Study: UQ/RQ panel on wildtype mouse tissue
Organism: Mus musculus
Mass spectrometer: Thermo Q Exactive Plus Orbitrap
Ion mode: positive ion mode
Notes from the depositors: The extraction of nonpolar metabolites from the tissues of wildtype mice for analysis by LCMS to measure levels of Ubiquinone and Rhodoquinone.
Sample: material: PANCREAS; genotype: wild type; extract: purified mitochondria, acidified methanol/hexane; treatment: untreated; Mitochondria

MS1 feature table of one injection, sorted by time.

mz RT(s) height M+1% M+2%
669.419 401 2.7e4 - -
655.609 402 3.3e4 - -
608.617 402 4.6e4 - -
637.594 402 3.2e4 - -
652.640 402 2.2e4 - -
637.602 404 3.0e4 - -
654.606 404 7.2e4 - -
790.611 404 2.7e4 - -
601.467 405 2.1e4 - -
834.764 405 2.1e4 67 53
609.608 406 2.9e4 - -
750.521 407 2.8e4 - -
695.637 407 3.9e4 - -
670.626 408 7.0e4 - -
624.598 408 3.9e4 - -
753.514 408 2.8e4 - -
713.446 408 2.4e4 39 -
835.584 408 2.2e4 - -
667.623 410 5.0e4 - -
751.525 410 2.1e4 - -
611.578 412 6.1e4 - -
879.621 412 5.7e4 66 -
673.533 413 2.1e4 - -
614.480 414 3.0e4 - -
792.566 414 2.5e4 - -
686.407 415 5.1e4 - -
863.614 415 2.5e4 - -
701.408 415 2.1e4 - -
926.815 415 2.4e4 72 -
963.719 415 2.2e4 - -
810.686 416 3.5e4 - -
891.663 416 2.1e4 - -
905.759 417 7.9e4 64 -
902.825 417 4.5e4 - -
964.718 417 2.9e4 63 -
937.701 418 2.8e4 86 60
923.755 418 2.6e4 - -
869.697 419 6.4e4 60 35
854.170 419 3.2e4 83 54
618.631 419 2.9e4 - -
791.548 419 2.1e4 - -
634.454 420 7.5e4 - -
853.169 420 3.4e4 - -
843.684 420 3.2e4 50 -
737.552 421 3.6e4 - -
874.265 421 3.1e4 76 64
661.505 421 2.6e4 - -
854.731 421 4.4e4 35 -
827.711 421 4.3e4 67 -
911.681 422 2.8e4 67 -
604.612 422 2.2e4 - -
822.757 423 5.7e4 62 -
790.605 423 2.5e4 - -
733.550 423 2.1e4 - -
664.625 423 7.2e4 - -
637.596 423 2.7e4 - -
750.518 423 2.3e4 - -
645.499 423 2.2e4 - -
698.658 428 5.4e4 - -
796.750 428 2.9e4 56 -
631.622 428 3.6e4 - -
792.564 428 2.3e4 - -
650.627 428 2.1e4 - -
601.465 429 2.2e4 - -
653.633 429 2.1e4 - -
665.627 429 3.7e4 - -
835.571 429 3.0e4 - -
748.548 430 2.7e4 - -
648.631 430 2.5e4 - -
682.634 431 6.8e4 54 -
652.629 431 4.0e4 - -
635.464 431 3.4e4 - -
881.637 431 2.8e4 - -
776.785 431 2.4e4 52 -
610.613 433 6.5e4 - -
836.575 434 2.3e4 - -
636.645 434 2.1e4 - -
614.488 437 2.6e4 - -
686.535 439 2.5e4 - -
631.638 440 3.4e4 - -
686.543 440 2.5e4 - -
631.625 442 3.0e4 - -
836.586 443 2.6e4 - -
790.605 444 2.5e4 - -
811.587 444 2.9e4 - -
614.483 445 3.0e4 - -
811.581 445 2.6e4 - -
791.544 445 2.6e4 - -
919.713 445 2.3e4 - -
920.699 445 2.1e4 - -
631.536 449 2.2e4 - -
923.763 450 3.8e4 - -
902.824 452 7.6e4 62 -
907.783 452 3.6e4 - -
904.840 453 2.4e4 39 -
908.791 453 2.3e4 - -
923.755 454 4.0e4 60 -
882.768 455 3.3e4 28 -
898.747 455 3.1e4 55 57
876.805 456 7.8e4 56 -
